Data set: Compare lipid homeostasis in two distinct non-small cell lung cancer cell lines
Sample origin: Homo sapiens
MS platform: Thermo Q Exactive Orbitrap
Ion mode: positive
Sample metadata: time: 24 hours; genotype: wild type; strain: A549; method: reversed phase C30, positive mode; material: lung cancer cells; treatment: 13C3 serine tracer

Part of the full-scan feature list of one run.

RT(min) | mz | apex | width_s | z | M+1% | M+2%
29.88 | 496.2773 | 1.9e5 | 16 | - | - | -
29.88 | 297.0822 | 1.8e5 | 6 | - | - | -
29.89 | 724.7301 | 3.1e5 | 50 | - | - | -
29.89 | 679.6699 | 2.7e5 | 16 | - | - | -
29.89 | 674.5053 | 2.6e5 | 39 | - | - | -
29.89 | 525.4699 | 2.2e5 | 17 | - | - | -
29.89 | 609.5931 | 2.1e5 | 42 | - | - | -
29.89 | 587.5149 | 1.8e5 | 9 | - | - | -
29.91 | 998.9202 | 2.1e5 | 6 | - | - | -
29.92 | 795.7079 | 3.1e5 | 52 | - | - | -
29.94 | 776.6846 | 2.3e5 | 19 | - | - | -
29.94 | 938.6969 | 2.0e5 | 13 | - | - | -
29.96 | 773.7315 | 2.0e5 | 21 | - | - | -
29.98 | 740.6665 | 1.8e5 | 7 | - | - | -
30.01 | 1246.1623 | 1.9e5 | 14 | - | - | -
30.03 | 696.6479 | 2.5e5 | 25 | - | - | -
30.03 | 673.5294 | 2.1e5 | 25 | - | - | -
30.05 | 1041.9285 | 2.3e5 | 9 | - | - | -
30.06 | 315.2526 | 2.0e5 | 36 | - | - | -
30.06 | 384.2071 | 1.9e5 | 19 | - | - | -
30.06 | 1021.8311 | 1.8e5 | 9 | - | - | -
30.06 | 998.9224 | 1.8e5 | 5 | - | - | -
30.08 | 363.2525 | 3.7e5 | 44 | - | - | -
30.08 | 797.7234 | 3.0e5 | 67 | - | - | -
30.10 | 440.3576 | 2.0e5 | 8 | - | - | -
30.12 | 720.5116 | 2.2e5 | 9 | - | - | -
30.13 | 384.2742 | 2.1e5 | 7 | - | - | -
30.13 | 497.4386 | 1.9e5 | 22 | - | - | -
30.15 | 750.6895 | 3.0e5 | 9 | - | - | -
30.16 | 772.6926 | 2.5e5 | 56 | - | - | -
30.16 | 1014.9487 | 2.0e5 | 16 | - | - | -
30.16 | 260.1571 | 1.9e5 | 25 | - | - | -
30.16 | 338.1746 | 1.8e5 | 70 | - | - | -
30.18 | 718.6701 | 9.2e5 | 21 | 1 | 17 | -
30.18 | 420.2961 | 8.7e5 | 141 | 1 | 25 | -
30.18 | 704.6571 | 7.6e5 | 16 | - | - | -
30.18 | 392.2640 | 6.5e5 | 100 | 1 | 20 | -
30.18 | 478.3881 | 6.4e5 | 32 | 1 | 24 | -
30.18 | 672.5256 | 6.3e5 | 11 | - | - | -
30.18 | 730.5705 | 6.2e5 | 15 | - | - | -
30.18 | 287.2148 | 6.0e5 | 6 | - | - | -
30.18 | 370.3868 | 4.2e5 | 8 | - | - | -
30.18 | 962.7350 | 3.7e5 | 24 | - | - | -
30.18 | 797.6872 | 3.7e5 | 8 | - | - | -
30.18 | 742.7165 | 3.6e5 | 19 | 1 | 56 | -
30.18 | 519.4053 | 3.6e5 | 26 | - | - | -
30.18 | 952.8891 | 3.1e5 | 101 | - | - | -
30.18 | 815.7795 | 3.1e5 | 8 | - | - | -
30.18 | 724.7297 | 3.0e5 | 14 | - | - | -
30.18 | 1026.9545 | 3.0e5 | 14 | - | - | -
30.18 | 664.5098 | 3.0e5 | 9 | - | - | -
30.18 | 492.3318 | 2.9e5 | 15 | - | - | -
30.18 | 555.2515 | 2.9e5 | 9 | - | - | -
30.18 | 554.3479 | 2.9e5 | 16 | - | - | -
30.18 | 674.5915 | 2.7e5 | 20 | - | - | -
30.18 | 786.7444 | 2.7e5 | 3 | - | - | -
30.18 | 812.7055 | 2.6e5 | 11 | - | - | -
30.18 | 715.6334 | 2.6e5 | 57 | - | - | -
30.18 | 437.3454 | 2.5e5 | 8 | - | - | -
30.18 | 764.6777 | 2.4e5 | 6 | - | - | -
30.18 | 424.2115 | 2.3e5 | 54 | - | - | -
30.18 | 796.7108 | 2.2e5 | 3 | - | - | -
30.18 | 770.7151 | 2.2e5 | 6 | - | - | -
30.18 | 422.2043 | 2.2e5 | 18 | - | - | -
30.18 | 735.6709 | 2.0e5 | 20 | - | - | -
30.18 | 556.4056 | 1.9e5 | 16 | - | - | -
30.19 | 385.3292 | 6.3e5 | 54 | - | - | -
30.19 | 404.2353 | 5.5e5 | 10 | - | - | -
30.19 | 577.4475 | 4.7e5 | 13 | 2 | 53 | -
30.19 | 801.7264 | 3.0e5 | 10 | - | - | -
30.19 | 773.6912 | 2.9e5 | 25 | - | - | -
30.19 | 791.7344 | 2.9e5 | 4 | - | - | -
30.19 | 722.5266 | 2.8e5 | 27 | - | - | -
30.19 | 439.2307 | 2.7e5 | 58 | - | - | -
30.19 | 905.6980 | 2.5e5 | 19 | - | - | -
30.19 | 651.6399 | 2.1e5 | 30 | - | - | -
30.19 | 799.7395 | 1.8e5 | 7 | - | - | -
30.20 | 404.3520 | 3.0e5 | 75 | - | - | -
30.20 | 897.6546 | 2.8e5 | 31 | - | - | -
30.20 | 615.4876 | 2.4e5 | 19 | - | - | -
30.20 | 711.6871 | 2.3e5 | 13 | - | - | -
30.20 | 1041.9290 | 2.2e5 | 3 | - | - | -
30.20 | 283.1748 | 2.1e5 | 65 | - | - | -
30.22 | 645.6289 | 7.7e5 | 5 | 1 | 57 | -
30.22 | 370.3508 | 2.2e5 | 8 | - | - | -
30.22 | 802.7032 | 1.9e5 | 10 | - | - | -
30.23 | 736.5427 | 2.0e5 | 6 | - | - | -
30.23 | 466.3795 | 1.8e5 | 57 | - | - | -
30.23 | 444.2800 | 1.8e5 | 20 | - | - | -
30.25 | 500.3790 | 4.6e5 | 14 | - | - | -
30.25 | 457.2409 | 2.1e5 | 22 | - | - | -
30.27 | 727.6871 | 1.9e5 | 6 | - | - | -
30.30 | 483.2715 | 3.2e5 | 9 | - | - | -
30.30 | 716.6919 | 2.4e5 | 8 | - | - | -
30.30 | 297.0823 | 2.1e5 | 6 | - | - | -
30.30 | 539.3116 | 2.1e5 | 20 | - | - | -
30.32 | 732.5464 | 3.4e5 | 14 | - | - | -
30.32 | 998.9219 | 2.6e5 | 14 | - | - | -
30.32 | 275.1639 | 2.5e5 | 13 | - | - | -
30.32 | 635.4885 | 1.8e5 | 3 | 2 | 122 | -
30.37 | 718.6439 | 1.8e5 | 13 | - | - | -
30.41 | 593.5693 | 1.9e5 | 15 | - | - | -
30.43 | 606.4681 | 3.2e5 | 97 | - | - | -
30.43 | 716.6915 | 2.4e5 | 8 | - | - | -
30.43 | 817.7219 | 2.3e5 | 20 | - | - | -
30.44 | 444.2797 | 2.4e5 | 11 | - | - | -
30.44 | 1246.1621 | 1.8e5 | 16 | - | - | -
30.46 | 1269.1414 | 2.1e5 | 9 | - | - | -
30.46 | 439.2113 | 2.0e5 | 19 | - | - | -
30.46 | 673.5287 | 1.8e5 | 9 | - | - | -
30.47 | 996.9136 | 2.8e5 | 52 | - | - | -
30.47 | 442.3010 | 2.3e5 | 17 | - | - | -
30.47 | 609.5932 | 2.2e5 | 25 | - | - | -
30.47 | 367.2686 | 2.2e5 | 26 | - | - | -
30.47 | 440.3574 | 2.1e5 | 13 | - | - | -
30.47 | 533.2300 | 2.0e5 | 8 | - | - | -
30.48 | 490.3844 | 2.1e5 | 23 | - | - | -
30.48 | 711.6867 | 2.0e5 | 8 | - | - | -
30.50 | 492.4044 | 2.7e5 | 158 | - | - | -
30.54 | 349.2371 | 2.2e5 | 51 | - | - | -
30.54 | 606.9698 | 2.0e5 | 19 | - | - | -
30.55 | 1014.9486 | 3.4e5 | 8 | - | - | -
30.55 | 437.3453 | 2.8e5 | 16 | - | - | -
30.55 | 736.5432 | 2.0e5 | 9 | - | - | -
30.55 | 387.3449 | 1.9e5 | 19 | - | - | -
30.57 | 712.6418 | 2.3e5 | 64 | - | - | -
30.57 | 539.3120 | 1.9e5 | 21 | - | - | -
30.57 | 497.4384 | 1.8e5 | 12 | - | - | -
30.58 | 433.3305 | 2.6e5 | 7 | - | - | -
30.60 | 531.4080 | 4.0e5 | 15 | - | - | -
30.60 | 801.7267 | 2.7e5 | 22 | - | - | -
30.60 | 1057.9688 | 2.5e5 | 8 | - | - | -
30.60 | 897.6548 | 2.3e5 | 8 | - | - | -
30.60 | 791.7353 | 1.9e5 | 19 | - | - | -
30.61 | 716.6379 | 2.1e5 | 17 | - | - | -
30.61 | 694.4964 | 2.0e5 | 10 | - | - | -
30.63 | 724.7302 | 3.6e5 | 28 | - | - | -
30.63 | 1026.9549 | 3.3e5 | 38 | - | - | -
30.63 | 763.7037 | 2.9e5 | 22 | - | - | -
30.63 | 732.5466 | 2.9e5 | 8 | - | - | -
30.63 | 962.7355 | 2.8e5 | 7 | - | - | -
30.63 | 998.9228 | 2.4e5 | 27 | - | - | -
30.63 | 555.2513 | 2.4e5 | 19 | - | - | -
30.63 | 720.5116 | 2.1e5 | 35 | - | - | -
30.63 | 479.3919 | 2.1e5 | 35 | - | - | -
30.63 | 697.5877 | 2.1e5 | 37 | - | - | -
30.68 | 730.5710 | 3.7e5 | 9 | - | - | -
30.68 | 326.3132 | 2.5e5 | 8 | - | - | -
30.70 | 648.6469 | 4.6e5 | 9 | - | - | -
30.70 | 688.6042 | 1.8e5 | 12 | - | - | -
30.71 | 509.4748 | 3.8e5 | 8 | - | - | -
30.71 | 577.9491 | 2.6e5 | 11 | - | - | -
30.71 | 241.2272 | 2.3e5 | 12 | - | - | -
30.71 | 490.8859 | 1.9e5 | 7 | - | - | -
30.73 | 235.0672 | 2.3e5 | 38 | - | - | -
30.74 | 772.6937 | 2.0e5 | 12 | - | - | -
30.74 | 554.3481 | 2.0e5 | 53 | - | - | -
30.74 | 696.6485 | 2.0e5 | 10 | - | - | -
30.74 | 388.2197 | 2.0e5 | 21 | - | - | -
30.77 | 736.5434 | 2.2e5 | 14 | - | - | -
30.78 | 640.5852 | 9.3e5 | 25 | - | - | -
30.78 | 658.6234 | 9.1e5 | 23 | - | - | -
30.78 | 846.6511 | 8.7e5 | 3 | - | - | -
30.78 | 1027.9118 | 8.2e5 | 7 | - | - | -
30.78 | 710.6853 | 7.8e5 | 38 | - | - | -
30.78 | 700.6384 | 7.6e5 | 6 | - | - | -
30.78 | 614.4837 | 7.4e5 | 3 | 1 | 25 | -
30.78 | 639.6309 | 7.3e5 | 11 | - | - | -
30.78 | 966.8676 | 6.8e5 | 6 | - | - | -
30.78 | 660.6032 | 6.1e5 | 51 | - | - | -
30.78 | 951.8846 | 5.6e5 | 6 | - | - | -
30.78 | 421.2006 | 5.5e5 | 28 | 1 | 33 | -
30.78 | 723.7079 | 5.2e5 | 3 | - | - | -
30.78 | 462.3060 | 5.1e5 | 9 | - | - | -
30.78 | 772.7291 | 5.0e5 | 3 | 1 | 54 | -
30.78 | 982.8632 | 4.9e5 | 10 | - | - | -
30.78 | 797.6872 | 4.6e5 | 5 | 1 | 67 | -
30.78 | 1044.9556 | 4.6e5 | 8 | - | - | -
30.78 | 795.7064 | 4.6e5 | 8 | - | - | -
30.78 | 715.5983 | 4.0e5 | 28 | - | - | -
30.78 | 788.7231 | 3.7e5 | 11 | - | - | -
30.78 | 830.7709 | 3.7e5 | 25 | - | - | -
30.78 | 498.3997 | 3.6e5 | 10 | - | - | -
30.78 | 817.7214 | 3.6e5 | 7 | - | - | -
30.78 | 447.3465 | 3.3e5 | 16 | - | - | -
30.78 | 789.6122 | 3.3e5 | 43 | - | - | -
30.78 | 812.7059 | 3.3e5 | 4 | - | - | -
30.78 | 941.8551 | 3.3e5 | 140 | - | - | -
30.78 | 1312.1922 | 3.2e5 | 39 | - | - | -
30.78 | 755.7423 | 3.2e5 | 31 | - | - | -
30.78 | 781.6923 | 3.1e5 | 18 | - | - | -
30.78 | 764.6780 | 2.9e5 | 52 | - | - | -
30.78 | 802.7025 | 2.8e5 | 23 | - | - | -
30.78 | 734.6963 | 2.8e5 | 8 | - | - | -
30.78 | 1041.9281 | 2.7e5 | 25 | - | - | -
30.78 | 1022.8348 | 2.5e5 | 7 | - | - | -
30.78 | 613.5673 | 2.5e5 | 5 | - | - | -
30.78 | 1008.9635 | 2.4e5 | 21 | - | - | -
30.78 | 408.3106 | 2.1e5 | 8 | - | - | -
30.78 | 557.4452 | 2.1e5 | 8 | - | - | -
